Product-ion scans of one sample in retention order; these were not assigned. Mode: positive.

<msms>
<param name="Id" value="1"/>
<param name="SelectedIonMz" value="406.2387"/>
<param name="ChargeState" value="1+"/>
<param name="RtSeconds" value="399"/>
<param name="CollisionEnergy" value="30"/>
<masses>149.0927 159.1123 163.1086 175.1079 176.1128 177.1246 191.1034 203.1033 205.1191 206.1218 233.1125 235.1279 237.1446 265.1387</masses>
<heights>5 5 11 11 6 55 17 14 100 14 8 6 15 23</heights>
</msms>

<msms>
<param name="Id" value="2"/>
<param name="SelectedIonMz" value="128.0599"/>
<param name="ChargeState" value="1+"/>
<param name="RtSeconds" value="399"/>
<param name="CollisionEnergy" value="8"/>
<masses>101.0371 102.0449 103.0494 110.9739 126.0442 128.0597</masses>
<heights>1 3 1 1 1 100</heights>
</msms>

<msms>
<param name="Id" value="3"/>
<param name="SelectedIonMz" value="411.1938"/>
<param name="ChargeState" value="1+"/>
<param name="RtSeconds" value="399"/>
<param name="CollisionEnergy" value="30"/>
<masses>110.0349 123.0426 131.0466 140.0757 159.0781 199.0709 206.1228 217.1191 220.1756 238.1480 309.1226 394.2007 409.1677 411.1935</masses>
<heights>14 10 10 11 15 10 12 8 8 8 5 5 9 100</heights>
</msms>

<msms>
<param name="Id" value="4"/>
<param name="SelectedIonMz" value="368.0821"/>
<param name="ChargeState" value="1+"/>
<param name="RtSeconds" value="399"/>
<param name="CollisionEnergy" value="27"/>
<masses>122.0576 123.0604 138.0512 152.0683 153.0720 184.0398 185.0464 292.0696 294.0699 318.0664 319.0646 320.0739 336.0499 366.0656</masses>
<heights>100 15 14 76 17 50 7 4 8 5 11 4 4 16</heights>
</msms>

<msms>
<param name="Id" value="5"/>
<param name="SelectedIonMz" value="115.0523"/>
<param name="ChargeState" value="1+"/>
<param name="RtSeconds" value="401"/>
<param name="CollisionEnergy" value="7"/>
<masses>104.0597 113.0368 115.0521</masses>
<heights>2 1 100</heights>
</msms>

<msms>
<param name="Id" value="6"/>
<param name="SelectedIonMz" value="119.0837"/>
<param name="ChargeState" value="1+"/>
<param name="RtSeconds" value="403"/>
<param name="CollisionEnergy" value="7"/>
<masses>103.0519 104.0599 105.0673 115.0612 117.0668 119.0838</masses>
<heights>2 4 1 2 2 100</heights>
</msms>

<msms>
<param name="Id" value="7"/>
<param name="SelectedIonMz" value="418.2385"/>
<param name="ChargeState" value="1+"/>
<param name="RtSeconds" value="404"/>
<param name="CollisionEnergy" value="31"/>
<masses>119.0835 120.0873 121.0896 147.1126 175.1088 176.1104 189.0873 203.1031 204.1071 231.0979 231.1331 235.1288 249.1447 263.1230</masses>
<heights>100 49 5 4 11 2 5 30 5 4 2 4 3 4</heights>
</msms>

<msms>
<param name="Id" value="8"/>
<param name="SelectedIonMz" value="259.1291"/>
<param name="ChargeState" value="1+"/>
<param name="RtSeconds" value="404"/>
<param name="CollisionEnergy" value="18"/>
<masses>105.0323 129.0676 143.0827 155.0827 157.0612 157.0976 165.0653 171.1122 181.0968 199.1089 200.1147 201.1238 227.1011 259.1290</masses>
<heights>9 33 23 25 12 30 9 34 27 100 10 10 31 28</heights>
</msms>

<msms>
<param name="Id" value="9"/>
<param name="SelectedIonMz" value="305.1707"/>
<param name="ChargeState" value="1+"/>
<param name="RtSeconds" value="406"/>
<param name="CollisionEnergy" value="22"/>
<masses>105.0317 105.0683 129.0664 143.0827 155.0831 157.0988 158.1014 171.0786 171.1141 185.1295 199.1088 213.1228 227.1016 241.1191</masses>
<heights>6 17 25 78 16 100 13 10 18 46 27 67 13 34</heights>
</msms>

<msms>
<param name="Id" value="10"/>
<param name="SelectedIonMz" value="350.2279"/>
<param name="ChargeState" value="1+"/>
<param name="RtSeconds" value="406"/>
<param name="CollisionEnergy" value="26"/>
<masses>107.0391 113.0564 131.0816 136.0500 144.0521 157.0964 165.0558 177.1642 213.1256 241.1072 241.1213 241.9521 270.0993 323.1472</masses>
<heights>51 85 100 100 33 56 49 50 47 36 55 35 37 32</heights>
</msms>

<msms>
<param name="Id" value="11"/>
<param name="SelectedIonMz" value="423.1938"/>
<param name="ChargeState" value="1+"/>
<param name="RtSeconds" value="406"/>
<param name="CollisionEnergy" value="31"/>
<masses>110.0309 123.0392 173.0557 269.1107 283.1292 289.0592 318.0637 319.0699 331.0732 333.0869 350.0355 364.0509 365.0550 423.1950</masses>
<heights>49 19 9 11 8 15 100 14 11 56 52 72 13 25</heights>
</msms>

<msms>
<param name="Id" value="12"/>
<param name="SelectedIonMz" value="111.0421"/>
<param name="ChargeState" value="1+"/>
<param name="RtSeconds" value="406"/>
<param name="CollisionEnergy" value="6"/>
<masses>110.0593 111.0418 111.0781 111.1501</masses>
<heights>7 100 9 1</heights>
</msms>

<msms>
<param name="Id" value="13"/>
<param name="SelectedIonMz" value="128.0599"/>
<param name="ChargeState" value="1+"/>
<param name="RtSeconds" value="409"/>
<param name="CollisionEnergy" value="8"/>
<masses>100.0249 101.0343 102.0444 103.0469 112.0704 126.0441 128.0597</masses>
<heights>1 1 5 1 1 2 100</heights>
</msms>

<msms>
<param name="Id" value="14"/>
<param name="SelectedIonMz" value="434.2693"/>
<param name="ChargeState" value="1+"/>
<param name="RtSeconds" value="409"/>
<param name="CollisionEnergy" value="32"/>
<masses>107.0836 108.0861 111.0411 119.0834 120.0868 129.0521 133.0614 135.0780 136.0813</masses>
<heights>32 2 4 100 14 2 3 39 4</heights>
</msms>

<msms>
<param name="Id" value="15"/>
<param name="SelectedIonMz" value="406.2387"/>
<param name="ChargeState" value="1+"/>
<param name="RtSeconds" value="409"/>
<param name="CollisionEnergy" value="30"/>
<masses>105.0319 121.0989 149.0928 163.1091 177.1243 178.1273 191.1039 203.1041 205.1192 206.1216 233.1126 237.1433 251.1233 265.1402</masses>
<heights>12 8 7 29 61 7 43 14 100 13 10 21 13 20</heights>
</msms>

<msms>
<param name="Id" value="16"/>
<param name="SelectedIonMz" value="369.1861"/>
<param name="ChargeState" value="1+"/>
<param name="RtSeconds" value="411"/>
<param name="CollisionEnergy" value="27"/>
<masses>122.0581 123.0609 133.0977 137.0434 138.0527 147.0769 147.1136 152.0678 153.0735 161.0926 175.1093 184.0407 185.0476 203.1034</masses>
<heights>98 11 12 8 13 7 13 100 11 8 40 56 18 59</heights>
</msms>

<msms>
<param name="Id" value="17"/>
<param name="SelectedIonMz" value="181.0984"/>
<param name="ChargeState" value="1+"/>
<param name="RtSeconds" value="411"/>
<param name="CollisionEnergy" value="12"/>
<masses>101.9718 107.0832 139.0373 141.0666 145.9311 152.0604 153.0698 165.0654 166.0753 167.0660 167.0813 168.0929 179.0816 181.0977</masses>
<heights>2 3 1 3 3 2 2 22 24 2 4 2 3 100</heights>
</msms>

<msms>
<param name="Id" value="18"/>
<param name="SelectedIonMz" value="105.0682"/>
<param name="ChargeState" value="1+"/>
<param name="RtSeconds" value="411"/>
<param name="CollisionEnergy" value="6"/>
<masses>103.0528 105.0683</masses>
<heights>14 100</heights>
</msms>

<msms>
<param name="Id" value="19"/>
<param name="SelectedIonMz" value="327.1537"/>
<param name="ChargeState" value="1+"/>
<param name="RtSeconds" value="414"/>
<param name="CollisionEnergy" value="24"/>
<masses>119.0818 142.0735 143.0817 149.0928 161.0926 172.0595 173.1297 175.1063 189.0850 203.1027 205.1176 215.0824 267.1353 327.1512</masses>
<heights>13 14 31 20 12 16 20 18 25 25 18 7 7 100</heights>
</msms>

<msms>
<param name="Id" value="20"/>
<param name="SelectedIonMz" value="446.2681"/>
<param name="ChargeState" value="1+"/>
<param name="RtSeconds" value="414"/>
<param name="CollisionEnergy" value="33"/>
<masses>102.0902 104.0606 107.0829 111.0418 119.0830 129.0508 135.0766 194.0978 200.1115 203.0987 245.9009 265.1598 274.1722 299.1576</masses>
<heights>5 10 19 6 100 6 51 8 5 7 6 6 6 6</heights>
</msms>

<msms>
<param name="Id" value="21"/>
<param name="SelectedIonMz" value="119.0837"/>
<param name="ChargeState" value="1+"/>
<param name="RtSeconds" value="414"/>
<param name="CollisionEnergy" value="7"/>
<masses>103.0529 104.0597 105.0675 116.0608 117.0685 119.0837</masses>
<heights>2 2 2 1 3 100</heights>
</msms>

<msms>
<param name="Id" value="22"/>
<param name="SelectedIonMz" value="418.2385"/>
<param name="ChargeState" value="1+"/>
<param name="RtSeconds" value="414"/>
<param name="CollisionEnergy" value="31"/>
<masses>119.0835 120.0873 147.1148 157.0980 175.1087 176.1108 189.0872 203.1035 204.1045 231.0970 235.1288 249.1415 263.1227 277.1388</masses>
<heights>100 65 11 6 23 6 11 61 14 8 10 7 9 7</heights>
</msms>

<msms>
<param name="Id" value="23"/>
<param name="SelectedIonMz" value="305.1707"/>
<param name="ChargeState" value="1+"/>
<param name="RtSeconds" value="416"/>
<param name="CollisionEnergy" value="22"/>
<masses>105.0685 129.0677 143.0834 157.0988 158.1013 171.0784 171.1134 181.0973 185.1291 195.1118 199.1091 213.1239 227.1036 241.1198</masses>
<heights>12 26 48 100 8 4 25 5 26 7 20 48 13 12</heights>
</msms>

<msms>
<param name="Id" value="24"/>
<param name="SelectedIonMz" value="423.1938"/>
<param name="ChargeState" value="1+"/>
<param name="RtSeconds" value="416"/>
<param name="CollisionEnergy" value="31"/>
<masses>105.0302 110.0310 141.0518 173.0589 210.0825 226.0900 263.1393 289.0582 318.0622 319.0673 333.0843 350.0361 364.0505 423.1909</masses>
<heights>40 100 15 45 18 19 16 31 84 15 32 39 46 82</heights>
</msms>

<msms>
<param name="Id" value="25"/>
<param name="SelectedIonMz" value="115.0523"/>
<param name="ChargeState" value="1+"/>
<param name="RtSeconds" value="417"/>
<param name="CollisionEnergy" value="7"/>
<masses>114.0438 114.1294 115.0523</masses>
<heights>1 2 100</heights>
</msms>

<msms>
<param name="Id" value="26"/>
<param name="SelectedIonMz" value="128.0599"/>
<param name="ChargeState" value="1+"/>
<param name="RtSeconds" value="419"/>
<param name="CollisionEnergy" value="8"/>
<masses>101.0366 102.0448 103.0498 111.9704 112.9750 116.0683 128.0600</masses>
<heights>2 7 1 1 1 1 100</heights>
</msms>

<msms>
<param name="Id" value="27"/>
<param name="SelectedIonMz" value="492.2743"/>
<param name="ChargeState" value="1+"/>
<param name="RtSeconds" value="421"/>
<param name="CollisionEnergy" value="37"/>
<masses>189.0869 203.1034 203.1397 231.1333 235.1277 245.1489 259.1301 263.1591 273.1442 291.1551 303.1588 319.1471 323.1735 373.1730</masses>
<heights>16 19 41 100 22 22 40 36 26 58 13 30 16 16</heights>
</msms>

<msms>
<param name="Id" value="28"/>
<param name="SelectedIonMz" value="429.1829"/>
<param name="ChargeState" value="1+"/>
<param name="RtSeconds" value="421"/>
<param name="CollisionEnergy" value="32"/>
<masses>120.0911 130.0686 133.0623 149.0232 159.1144 162.0716 183.1144 203.1082 210.0101 217.1275 253.1255 261.1433 275.1192 429.1844</masses>
<heights>32 30 44 53 38 31 31 31 30 32 33 53 32 100</heights>
</msms>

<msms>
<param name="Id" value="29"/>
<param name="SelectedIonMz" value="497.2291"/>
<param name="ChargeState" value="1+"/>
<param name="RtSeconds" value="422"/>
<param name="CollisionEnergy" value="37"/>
<masses>104.1050 110.0315 111.0364 118.0699 123.0402 124.0417 124.9986 125.1311 177.1213 184.0703 210.0862 437.1916 495.2284 495.2688</masses>
<heights>11 100 5 4 27 5 5 5 4 10 12 4 5 7</heights>
</msms>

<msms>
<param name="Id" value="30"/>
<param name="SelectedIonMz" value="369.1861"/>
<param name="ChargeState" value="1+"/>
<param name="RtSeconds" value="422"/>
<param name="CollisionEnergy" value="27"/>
<masses>119.0849 122.0579 123.0604 131.0831 133.0984 137.0454 138.0516 152.0681 153.0712 161.0925 175.1089 184.0392 185.0480 203.1027</masses>
<heights>8 100 11 7 8 8 15 92 7 9 27 83 14 34</heights>
</msms>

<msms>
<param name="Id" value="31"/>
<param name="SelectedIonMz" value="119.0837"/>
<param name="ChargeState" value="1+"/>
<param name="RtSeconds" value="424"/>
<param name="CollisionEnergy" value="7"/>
<masses>103.0529 104.0595 115.0573 117.0687 119.0832</masses>
<heights>3 5 3 8 100</heights>
</msms>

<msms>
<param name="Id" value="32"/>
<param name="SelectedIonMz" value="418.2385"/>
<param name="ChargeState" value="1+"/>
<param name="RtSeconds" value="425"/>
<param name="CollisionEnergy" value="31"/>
<masses>119.0834 120.0870 121.0901 161.0932 175.1085 176.1117 189.0888 190.0911 203.1035 204.1054 231.0978 235.1285 263.1230 277.1356</masses>
<heights>100 69 11 9 31 7 12 6 73 11 13 7 12 7</heights>
</msms>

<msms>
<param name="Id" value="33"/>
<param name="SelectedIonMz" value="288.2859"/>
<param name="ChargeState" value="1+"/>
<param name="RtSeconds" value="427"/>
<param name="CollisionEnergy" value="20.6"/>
<masses>102.0959 106.0843 115.0507 116.0563 135.0399 136.0475 143.0434 159.0752 172.0412 173.0570 201.0492 202.0537 270.2754 288.2846</masses>
<heights>2 31 3 2 2 3 1 1 1 1 4 9 11 100</heights>
</msms>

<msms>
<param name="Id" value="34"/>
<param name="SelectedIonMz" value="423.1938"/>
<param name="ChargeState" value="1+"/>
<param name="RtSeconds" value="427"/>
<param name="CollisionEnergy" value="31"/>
<masses>105.0319 110.0321 123.0384 159.0885 173.0569 237.1227 241.1174 283.1297 289.0614 318.0627 333.0839 350.0336 364.0498 366.0636</masses>
<heights>88 45 18 15 47 33 33 16 34 100 41 30 46 18</heights>
</msms>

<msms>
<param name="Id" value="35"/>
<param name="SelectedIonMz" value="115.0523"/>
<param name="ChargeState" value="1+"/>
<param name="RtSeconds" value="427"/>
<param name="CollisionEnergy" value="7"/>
<masses>113.9618 114.0696 114.0920 114.9116 115.0519 115.1206</masses>
<heights>1 1 1 1 100 1</heights>
</msms>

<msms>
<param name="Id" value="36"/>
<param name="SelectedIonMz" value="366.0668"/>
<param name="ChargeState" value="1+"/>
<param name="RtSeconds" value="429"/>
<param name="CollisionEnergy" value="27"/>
<masses>122.0573 137.0455 152.0684 184.0381 214.9846 216.0125 293.0684 299.0665 318.0645 319.0676 322.0400 335.0474 336.0235 366.0675</masses>
<heights>53 5 30 4 4 5 10 5 9 6 4 7 5 100</heights>
</msms>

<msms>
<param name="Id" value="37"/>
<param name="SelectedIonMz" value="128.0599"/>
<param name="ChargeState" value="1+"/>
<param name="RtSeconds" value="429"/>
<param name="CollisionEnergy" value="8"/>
<masses>102.0438 103.0494 111.0403 128.0595</masses>
<heights>1 1 1 100</heights>
</msms>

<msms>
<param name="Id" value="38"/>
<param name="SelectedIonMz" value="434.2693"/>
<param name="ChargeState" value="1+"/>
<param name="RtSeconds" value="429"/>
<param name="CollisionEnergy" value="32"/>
<masses>107.0837 119.0835 120.0867 121.0976 135.0782 189.1244 191.1399 205.1544 217.1208 219.1339 231.1360 233.1491 234.1534 265.1789</masses>
<heights>33 100 13 5 38 8 9 16 6 13 9 18 5 6</heights>
</msms>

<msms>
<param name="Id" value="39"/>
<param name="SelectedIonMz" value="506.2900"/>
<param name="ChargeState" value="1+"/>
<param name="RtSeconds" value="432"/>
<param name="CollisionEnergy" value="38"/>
<masses>215.1391 227.1377 229.1192 231.1325 243.1349 245.1498 259.1280 263.1577 271.1271 273.1448 275.1614 291.1531 303.1534 305.1695</masses>
<heights>42 38 47 71 44 99 54 60 62 84 43 40 82 100</heights>
</msms>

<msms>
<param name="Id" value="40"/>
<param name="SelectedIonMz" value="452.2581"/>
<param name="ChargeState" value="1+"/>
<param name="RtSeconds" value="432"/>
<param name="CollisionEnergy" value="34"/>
<masses>105.0322 123.0756 171.0740 173.0566 174.0571 175.0046 179.0512 196.0629 205.0691 209.1287 241.1139 255.1343 271.0911 328.1524</masses>
<heights>48 31 21 100 32 26 26 28 22 30 20 21 21 20</heights>
</msms>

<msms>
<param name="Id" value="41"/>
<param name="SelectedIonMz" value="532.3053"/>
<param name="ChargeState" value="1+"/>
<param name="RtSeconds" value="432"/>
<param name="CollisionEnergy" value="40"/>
<masses>124.0401 142.9332 163.1027 181.0031 211.1050 217.0479 245.1479 257.1134 271.1259 289.1367 303.1511 364.0503 365.0540 456.1910</masses>
<heights>75 70 59 48 49 54 49 83 86 59 69 100 49 48</heights>
</msms>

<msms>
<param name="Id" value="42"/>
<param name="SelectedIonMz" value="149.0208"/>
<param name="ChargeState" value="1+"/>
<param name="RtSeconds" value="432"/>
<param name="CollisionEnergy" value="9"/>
<masses>105.0676 106.0693 107.0469 109.0625 110.0577 117.0616 121.0089 121.0263 121.0635 121.0967 131.0825 149.0214</masses>
<heights>7 4 8 4 11 4 4 22 5 7 3 100</heights>
</msms>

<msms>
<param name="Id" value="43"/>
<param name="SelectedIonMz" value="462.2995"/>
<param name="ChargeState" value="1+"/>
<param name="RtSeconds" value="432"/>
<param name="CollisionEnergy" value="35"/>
<masses>107.0838 119.0834 120.0864 129.0501 133.0623 135.0777</masses>
<heights>14 100 10 2 3 24</heights>
</msms>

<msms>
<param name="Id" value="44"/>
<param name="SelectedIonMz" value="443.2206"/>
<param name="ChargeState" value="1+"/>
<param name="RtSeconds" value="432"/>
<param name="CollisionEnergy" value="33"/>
<masses>102.0898 105.0337 119.0830 120.0869 135.0777 143.0832 184.0706 189.1234 203.1380 216.1255 229.1186 231.1334 259.1282 263.1562</masses>
<heights>21 28 100 18 25 25 23 20 31 20 20 68 25 20</heights>
</msms>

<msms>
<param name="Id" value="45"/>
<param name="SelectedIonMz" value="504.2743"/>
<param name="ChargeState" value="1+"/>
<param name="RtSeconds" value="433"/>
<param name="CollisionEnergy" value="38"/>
<masses>197.1280 201.1233 225.1217 229.1173 243.1325 257.1122 257.1469 261.1450 271.1274 272.1323 275.1598 289.1367 303.1534 335.1772</masses>
<heights>24 38 57 88 78 41 35 28 100 31 70 38 57 34</heights>
</msms>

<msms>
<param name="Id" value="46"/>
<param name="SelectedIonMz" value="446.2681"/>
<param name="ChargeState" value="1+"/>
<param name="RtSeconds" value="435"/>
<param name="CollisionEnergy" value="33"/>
<masses>107.0832 119.0465 119.0824 127.0384 133.0624 133.0975 135.0787 154.0899 185.0922 186.9558 189.0896 197.1295 235.1269 444.3238</masses>
<heights>13 8 100 10 17 8 27 10 8 10 10 8 8 8</heights>
</msms>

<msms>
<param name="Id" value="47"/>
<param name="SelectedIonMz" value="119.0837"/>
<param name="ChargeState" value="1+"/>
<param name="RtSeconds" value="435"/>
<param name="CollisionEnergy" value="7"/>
<masses>104.0601 105.0641 115.0535 117.0671 119.0835</masses>
<heights>5 3 4 4 100</heights>
</msms>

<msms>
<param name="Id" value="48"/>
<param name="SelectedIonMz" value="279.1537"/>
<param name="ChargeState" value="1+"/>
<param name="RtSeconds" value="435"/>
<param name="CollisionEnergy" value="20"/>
<masses>105.0313 121.0264 131.0831 149.0206 150.0241 159.0779 193.0996 201.0436 223.1083</masses>
<heights>2 3 9 100 5 4 2 3 2</heights>
</msms>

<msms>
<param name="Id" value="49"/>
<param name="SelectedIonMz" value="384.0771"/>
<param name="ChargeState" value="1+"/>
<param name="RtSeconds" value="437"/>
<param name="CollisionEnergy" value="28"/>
<masses>107.0705 136.0372 138.0526 139.0564 143.0801 152.0661 153.0745 168.0628 200.0342 215.0019 231.1242</masses>
<heights>8 3 100 5 2 10 5 3 27 2 2</heights>
</msms>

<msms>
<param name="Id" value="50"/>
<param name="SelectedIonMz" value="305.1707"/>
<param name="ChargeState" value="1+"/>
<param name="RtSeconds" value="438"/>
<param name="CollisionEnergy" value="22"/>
<masses>105.0319 105.0669 129.0676 143.0832 157.0987 158.1020 171.1140 181.0977 185.1305 199.1078 200.1124 213.1230 217.1535 227.1029</masses>
<heights>15 14 16 41 100 12 33 8 18 28 8 32 7 20</heights>
</msms>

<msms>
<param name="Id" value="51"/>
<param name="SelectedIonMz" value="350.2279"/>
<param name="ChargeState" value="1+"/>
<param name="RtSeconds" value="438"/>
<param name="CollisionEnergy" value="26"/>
<masses>105.0318 105.0673 106.0334 107.0798 120.0810 135.0793 136.0491 159.0368 172.0866 203.1381 211.1118 220.0230 253.1689 305.0825</masses>
<heights>95 69 62 78 77 74 59 58 100 87 60 57 63 57</heights>
</msms>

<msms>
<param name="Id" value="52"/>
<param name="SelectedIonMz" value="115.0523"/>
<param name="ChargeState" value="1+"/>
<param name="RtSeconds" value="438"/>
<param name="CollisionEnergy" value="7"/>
<masses>102.0338 115.0523</masses>
<heights>1 100</heights>
</msms>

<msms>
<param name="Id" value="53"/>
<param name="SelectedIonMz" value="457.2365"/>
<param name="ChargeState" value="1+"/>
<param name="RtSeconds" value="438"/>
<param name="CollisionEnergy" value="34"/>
<masses>119.0822 135.0779 157.0965 173.1293 175.1093 215.1027 217.1544 228.1059 243.1336 245.1490 246.1485 257.1125 273.1489 274.1447</masses>
<heights>49 38 44 35 28 27 53 28 36 100 25 29 45 35</heights>
</msms>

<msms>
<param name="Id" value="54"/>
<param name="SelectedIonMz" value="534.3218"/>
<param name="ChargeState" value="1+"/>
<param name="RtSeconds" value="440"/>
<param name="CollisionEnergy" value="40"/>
<masses>121.0977 129.0849 131.0388 201.0838 229.1162 255.1176 271.1231 273.1419 275.1722 291.1524 305.1682 313.1526 319.1467 332.1490</masses>
<heights>41 46 87 40 72 40 77 84 43 54 100 62 46 52</heights>
</msms>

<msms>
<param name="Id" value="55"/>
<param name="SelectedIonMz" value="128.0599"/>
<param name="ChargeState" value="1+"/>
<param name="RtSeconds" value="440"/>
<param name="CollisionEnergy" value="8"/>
<masses>102.0445 103.0461 128.0597</masses>
<heights>7 2 100</heights>
</msms>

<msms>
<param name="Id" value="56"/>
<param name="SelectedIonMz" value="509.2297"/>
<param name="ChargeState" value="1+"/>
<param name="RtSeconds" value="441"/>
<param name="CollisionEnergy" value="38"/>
<masses>105.0318 110.0326 123.0387 199.1428 203.1398 210.0824 232.1362 245.1489 246.1529 274.1468 277.1741 305.1695 306.1743 509.2286</masses>
<heights>35 100 50 31 29 32 52 60 74 62 35 30 61 35</heights>
</msms>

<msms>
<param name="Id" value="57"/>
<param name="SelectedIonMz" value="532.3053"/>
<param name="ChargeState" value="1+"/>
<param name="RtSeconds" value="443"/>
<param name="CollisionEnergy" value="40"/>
<masses>105.0674 127.0517 135.1123 151.0208 165.1095 225.1198 229.1154 243.1322 275.1548 289.1398 303.1815 363.1851 370.1863 473.3099</masses>
<heights>59 62 57 50 53 58 91 100 70 61 56 56 67 49</heights>
</msms>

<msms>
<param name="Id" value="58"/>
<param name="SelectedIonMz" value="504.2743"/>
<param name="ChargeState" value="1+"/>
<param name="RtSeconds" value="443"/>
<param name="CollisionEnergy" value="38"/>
<masses>107.0835 201.1240 215.1386 225.1237 229.1190 243.1318 253.1163 257.1143 261.1445 271.1291 275.1588 289.1385 303.1552 335.1814</masses>
<heights>27 55 54 35 76 100 24 66 39 92 63 51 97 25</heights>
</msms>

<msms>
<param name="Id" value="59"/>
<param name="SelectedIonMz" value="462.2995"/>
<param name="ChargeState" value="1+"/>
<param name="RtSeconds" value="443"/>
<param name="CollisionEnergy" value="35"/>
<masses>107.0839 111.0437 119.0834 120.0869 127.0371 129.0506 133.0627 135.0787 147.1134 210.1221 218.0913 244.1275 256.1312</masses>
<heights>21 4 100 12 4 2 3 21 2 2 2 5 5</heights>
</msms>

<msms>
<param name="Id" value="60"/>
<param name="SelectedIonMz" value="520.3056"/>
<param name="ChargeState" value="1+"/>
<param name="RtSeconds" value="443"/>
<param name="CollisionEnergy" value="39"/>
<masses>105.0696 119.0826 184.0687 184.0825 227.1014 231.1324 249.1068 257.1122 259.1625 263.1599 291.1546 291.1850 318.1692 319.1782</masses>
<heights>100 79 76 63 62 68 57 72 63 92 74 62 89 58</heights>
</msms>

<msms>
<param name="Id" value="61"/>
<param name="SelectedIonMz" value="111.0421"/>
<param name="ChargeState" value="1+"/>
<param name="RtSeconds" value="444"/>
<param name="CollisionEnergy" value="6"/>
<masses>110.0009 111.0420 111.0769</masses>
<heights>2 100 5</heights>
</msms>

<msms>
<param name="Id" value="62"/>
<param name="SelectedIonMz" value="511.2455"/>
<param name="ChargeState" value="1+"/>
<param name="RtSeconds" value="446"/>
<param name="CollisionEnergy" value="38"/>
<masses>104.1033 110.0308 113.0568 123.0360 128.0528 135.0362 135.0759 184.0694 208.0664 210.0845 224.1022 265.1582 509.2273 511.2434</masses>
<heights>36 92 15 16 17 19 15 53 22 16 18 20 62 100</heights>
</msms>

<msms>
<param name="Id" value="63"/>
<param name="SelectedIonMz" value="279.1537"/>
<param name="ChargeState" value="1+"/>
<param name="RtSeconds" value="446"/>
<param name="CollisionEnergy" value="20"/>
<masses>105.0323 121.0254 131.0836 149.0205 150.0230 159.0764 201.0418</masses>
<heights>6 3 5 100 5 3 3</heights>
</msms>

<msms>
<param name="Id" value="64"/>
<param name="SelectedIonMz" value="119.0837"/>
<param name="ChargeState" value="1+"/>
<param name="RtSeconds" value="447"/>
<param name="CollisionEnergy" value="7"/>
<masses>102.0558 103.0521 104.0589 105.0708 117.0723 119.0834</masses>
<heights>3 4 5 1 4 100</heights>
</msms>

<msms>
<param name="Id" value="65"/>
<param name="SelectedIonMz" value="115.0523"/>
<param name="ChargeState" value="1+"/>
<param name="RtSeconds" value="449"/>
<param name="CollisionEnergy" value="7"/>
<masses>113.0386 115.0523</masses>
<heights>1 100</heights>
</msms>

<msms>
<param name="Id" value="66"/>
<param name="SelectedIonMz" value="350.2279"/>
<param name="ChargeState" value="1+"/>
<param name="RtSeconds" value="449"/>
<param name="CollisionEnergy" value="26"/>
<masses>105.0316 143.0861 147.0777 155.0857 157.0980 160.1156 161.0964 171.0775 173.0930 185.0883 201.1240 211.1071 231.1327 245.1557</masses>
<heights>63 67 65 38 80 61 44 42 82 44 100 58 47 38</heights>
</msms>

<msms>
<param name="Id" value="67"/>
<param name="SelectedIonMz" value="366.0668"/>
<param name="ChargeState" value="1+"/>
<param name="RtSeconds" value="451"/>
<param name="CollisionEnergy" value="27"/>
<masses>122.0583 152.0670 161.1289 216.0149 217.1531 245.1527 293.0667 299.0655 318.0605 332.0747 334.0432 335.0473 336.0202 366.0657</masses>
<heights>34 36 4 5 4 5 10 6 5 6 4 7 5 100</heights>
</msms>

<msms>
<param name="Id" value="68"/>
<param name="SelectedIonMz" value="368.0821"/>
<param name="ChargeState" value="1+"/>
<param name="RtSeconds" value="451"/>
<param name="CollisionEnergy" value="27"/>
<masses>105.0678 122.0578 123.0653 137.0440 138.0521 152.0675 153.0778 154.0287 163.0713 171.1149 184.0390 185.0496 294.0733 366.0714</masses>
<heights>7 97 6 19 31 100 9 7 6 6 60 16 7 6</heights>
</msms>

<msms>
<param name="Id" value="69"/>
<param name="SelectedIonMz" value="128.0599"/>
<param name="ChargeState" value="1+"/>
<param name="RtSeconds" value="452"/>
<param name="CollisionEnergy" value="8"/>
<masses>101.0366 102.0416 115.0625 116.0570 126.0445 128.0597</masses>
<heights>1 2 1 1 2 100</heights>
</msms>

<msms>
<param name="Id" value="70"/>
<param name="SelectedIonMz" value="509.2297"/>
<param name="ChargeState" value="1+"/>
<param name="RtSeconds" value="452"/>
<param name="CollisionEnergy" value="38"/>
<masses>110.0314 135.0770 218.1583 231.1347 232.1373 245.1509 246.1522 273.1428 274.1496 277.1756 278.1770 292.1539 306.1730 509.2264</masses>
<heights>46 36 34 60 68 54 100 52 50 33 46 34 76 71</heights>
</msms>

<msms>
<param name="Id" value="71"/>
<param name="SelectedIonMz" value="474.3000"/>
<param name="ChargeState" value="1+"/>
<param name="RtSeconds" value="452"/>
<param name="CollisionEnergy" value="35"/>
<masses>107.0836 119.0850 133.0609 133.0958 137.0544 149.0564 155.0832 171.1147 189.1236 217.1154 231.1353 273.1737 311.1670 321.1974</masses>
<heights>78 75 53 54 63 65 83 77 87 100 98 55 60 57</heights>
</msms>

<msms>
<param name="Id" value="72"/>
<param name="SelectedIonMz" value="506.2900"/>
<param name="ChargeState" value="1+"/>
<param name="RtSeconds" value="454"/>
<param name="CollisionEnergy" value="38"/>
<masses>227.1366 229.1220 231.1342 243.1333 245.1494 259.1294 261.1425 263.1618 273.1433 277.1770 291.1534 303.1541 305.1689 306.1731</masses>
<heights>22 23 64 20 100 38 21 20 32 33 41 21 53 20</heights>
</msms>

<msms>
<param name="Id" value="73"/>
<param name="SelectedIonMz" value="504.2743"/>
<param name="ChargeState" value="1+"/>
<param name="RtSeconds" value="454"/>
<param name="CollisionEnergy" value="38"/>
<masses>201.1232 211.1058 229.1183 243.1336 253.1169 257.1157 257.1509 261.1444 271.1275 272.1306 275.1592 289.1398 303.1534 317.1311</masses>
<heights>30 30 100 69 28 45 31 41 79 38 60 41 77 28</heights>
</msms>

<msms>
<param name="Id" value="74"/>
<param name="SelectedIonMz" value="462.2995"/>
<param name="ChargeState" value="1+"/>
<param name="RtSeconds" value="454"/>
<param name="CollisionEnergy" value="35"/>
<masses>107.0830 111.0417 119.0836 120.0848 129.0506 133.0616 135.0785 136.0792 189.1246 198.1229 211.1255 226.2341 244.1324 256.1284</masses>
<heights>27 2 100 9 3 3 29 5 4 3 2 2 5 7</heights>
</msms>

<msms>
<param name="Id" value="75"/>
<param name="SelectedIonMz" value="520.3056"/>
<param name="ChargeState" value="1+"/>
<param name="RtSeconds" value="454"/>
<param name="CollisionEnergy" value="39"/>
<masses>201.1231 211.1075 215.1392 229.1179 243.1327 257.1122 259.1645 271.1274 289.1385 289.1748 291.1910 303.1536 317.1679 319.1848</masses>
<heights>30 19 30 75 71 27 51 100 19 22 26 62 26 23</heights>
</msms>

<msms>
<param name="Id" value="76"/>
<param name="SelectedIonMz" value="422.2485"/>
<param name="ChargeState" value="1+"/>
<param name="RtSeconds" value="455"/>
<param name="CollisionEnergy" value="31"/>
<masses>105.0676 129.0675 131.0830 143.0828 193.0972 221.1291 235.1455 239.1410 249.1220 263.1398 267.1326 277.1171 281.1510 318.0616</masses>
<heights>45 46 46 39 56 41 73 42 99 79 48 47 100 74</heights>
</msms>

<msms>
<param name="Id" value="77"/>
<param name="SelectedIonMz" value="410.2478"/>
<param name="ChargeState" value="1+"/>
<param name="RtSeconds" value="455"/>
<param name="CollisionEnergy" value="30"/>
<masses>129.0672 131.0833 195.1136 221.1301 223.1089 223.1433 241.1541 249.1229 251.1378 252.1406 255.1334 269.1469 277.1175 279.1320</masses>
<heights>23 62 50 14 26 18 18 22 100 18 15 25 15 35</heights>
</msms>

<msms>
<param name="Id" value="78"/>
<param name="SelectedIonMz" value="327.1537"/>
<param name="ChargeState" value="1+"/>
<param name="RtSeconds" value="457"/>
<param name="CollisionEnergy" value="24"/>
<masses>105.0677 107.0833 131.0822 147.0786 151.0722 155.0814 181.0993 193.1000 197.1273 207.1131 221.1269 239.1382 251.1389 327.1503</masses>
<heights>100 62 66 58 81 85 84 68 67 79 74 100 95 59</heights>
</msms>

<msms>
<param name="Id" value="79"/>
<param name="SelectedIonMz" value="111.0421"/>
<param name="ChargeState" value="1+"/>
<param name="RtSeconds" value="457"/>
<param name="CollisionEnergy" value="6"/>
<masses>110.0693 111.0421 111.0803</masses>
<heights>1 100 4</heights>
</msms>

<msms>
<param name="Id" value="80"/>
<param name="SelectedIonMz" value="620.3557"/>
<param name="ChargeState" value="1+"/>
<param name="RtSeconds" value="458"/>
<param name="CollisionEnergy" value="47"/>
<masses>104.1027 109.1050 141.0671 197.1274 207.1333 223.1440 243.1341 299.1565 313.1710 327.1550 359.1823 377.1881 387.1739 460.2523</masses>
<heights>35 37 30 30 36 36 30 44 39 45 100 30 46 35</heights>
</msms>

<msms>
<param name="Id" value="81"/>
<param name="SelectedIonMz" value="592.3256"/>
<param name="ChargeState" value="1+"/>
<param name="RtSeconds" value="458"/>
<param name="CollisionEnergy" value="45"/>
<masses>119.0440 135.0770 141.0872 207.1339 235.1281 257.1476 271.1635 285.1788 299.1598 331.1855 341.1690 359.1796 387.1747 391.2056</masses>
<heights>16 22 15 20 21 17 100 16 62 79 38 45 29 24</heights>
</msms>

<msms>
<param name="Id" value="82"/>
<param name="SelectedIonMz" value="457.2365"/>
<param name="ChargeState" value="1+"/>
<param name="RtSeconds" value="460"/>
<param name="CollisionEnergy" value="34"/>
<masses>109.0999 119.0818 131.0832 137.0954 139.0784 199.1099 203.0999 229.1196 231.1333 243.1351 257.1138 260.1305 455.2185 455.3073</masses>
<heights>93 93 69 57 60 53 55 93 100 70 69 62 55 63</heights>
</msms>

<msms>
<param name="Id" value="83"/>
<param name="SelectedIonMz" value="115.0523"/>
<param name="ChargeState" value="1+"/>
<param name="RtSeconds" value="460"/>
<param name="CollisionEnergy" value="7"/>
<masses>103.0530 115.0525</masses>
<heights>1 100</heights>
</msms>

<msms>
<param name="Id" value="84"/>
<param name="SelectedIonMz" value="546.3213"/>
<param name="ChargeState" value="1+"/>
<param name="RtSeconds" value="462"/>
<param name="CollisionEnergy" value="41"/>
<masses>109.0656 129.0608 173.1293 201.1232 213.1307 215.1392 229.1181 239.0997 271.0677 271.1366 275.1613 335.1761 356.1548 487.2597</masses>
<heights>47 41 84 41 48 56 100 47 45 46 43 56 47 43</heights>
</msms>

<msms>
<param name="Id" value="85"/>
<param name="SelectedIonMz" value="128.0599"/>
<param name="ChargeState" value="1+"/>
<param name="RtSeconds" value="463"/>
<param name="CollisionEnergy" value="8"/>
<masses>102.0452 126.0372 128.0600</masses>
<heights>3 1 100</heights>
</msms>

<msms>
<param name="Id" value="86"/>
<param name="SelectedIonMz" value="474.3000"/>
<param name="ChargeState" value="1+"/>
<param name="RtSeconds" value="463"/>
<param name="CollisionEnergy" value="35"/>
<masses>105.0317 113.0539 149.0225 161.1288 163.0486 171.1113 172.1187 189.1246 217.1230 218.1583 231.1336 236.1317 285.2040 291.1571</masses>
<heights>71 74 71 69 72 62 75 71 63 73 70 62 91 100</heights>
</msms>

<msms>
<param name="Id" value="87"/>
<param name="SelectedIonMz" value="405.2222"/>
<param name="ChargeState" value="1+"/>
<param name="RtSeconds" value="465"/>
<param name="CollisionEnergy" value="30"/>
<masses>105.0677 139.0754 143.0822 157.0616 157.0966 171.0751 172.0836 193.0950 207.1131 225.1574 235.1443 253.1542 281.1494 309.1427</masses>
<heights>92 43 76 53 36 41 35 36 100 46 90 82 72 65</heights>
</msms>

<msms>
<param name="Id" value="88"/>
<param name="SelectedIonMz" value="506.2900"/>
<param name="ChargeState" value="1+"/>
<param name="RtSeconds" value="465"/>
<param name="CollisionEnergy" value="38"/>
<masses>203.1389 217.1552 231.1358 245.1487 257.1115 259.1291 263.1580 273.1427 277.1743 291.1544 303.1516 305.1715 317.1337 333.1645</masses>
<heights>28 27 81 100 27 60 34 28 36 91 24 40 26 38</heights>
</msms>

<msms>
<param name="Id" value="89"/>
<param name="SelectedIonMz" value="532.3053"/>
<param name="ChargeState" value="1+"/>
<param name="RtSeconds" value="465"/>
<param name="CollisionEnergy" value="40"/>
<masses>103.0365 107.0823 110.0316 183.0751 197.1017 201.1241 211.1085 287.1591 289.1812 300.1287 303.1509 313.1710 336.2188 530.2331</masses>
<heights>40 43 31 41 46 100 37 43 43 41 45 31 40 47</heights>
</msms>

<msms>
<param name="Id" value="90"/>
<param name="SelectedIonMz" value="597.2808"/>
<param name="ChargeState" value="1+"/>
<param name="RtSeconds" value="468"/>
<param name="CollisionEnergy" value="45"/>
<masses>107.0832 110.0322 123.0397 131.0822 135.0759 171.1112 173.0574 210.0821 211.0803 227.1399 307.1604 309.1216 318.1526 334.1907</masses>
<heights>3 100 42 7 2 3 3 16 3 2 6 3 2 3</heights>
</msms>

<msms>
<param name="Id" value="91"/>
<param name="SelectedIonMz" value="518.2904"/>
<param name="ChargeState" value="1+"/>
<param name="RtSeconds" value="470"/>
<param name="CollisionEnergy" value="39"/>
<masses>201.1229 215.1395 225.1228 229.1190 243.0970 243.1343 247.1278 257.1140 261.1462 271.1288 275.1583 289.1399 289.1760 303.1559</masses>
<heights>25 34 35 100 25 55 28 81 27 67 42 29 25 43</heights>
</msms>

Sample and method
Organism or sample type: Homo sapiens
MS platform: Agilent 6550 QTOF
Clinical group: unexplained infertility
Method: RPLC positive mode
Material: follicular fluid
Run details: fertility status: UI; sample source: Follicular fluid
Data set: Dysregulated Follicular Fluid Metabolism in Women with Unexplained Infertility
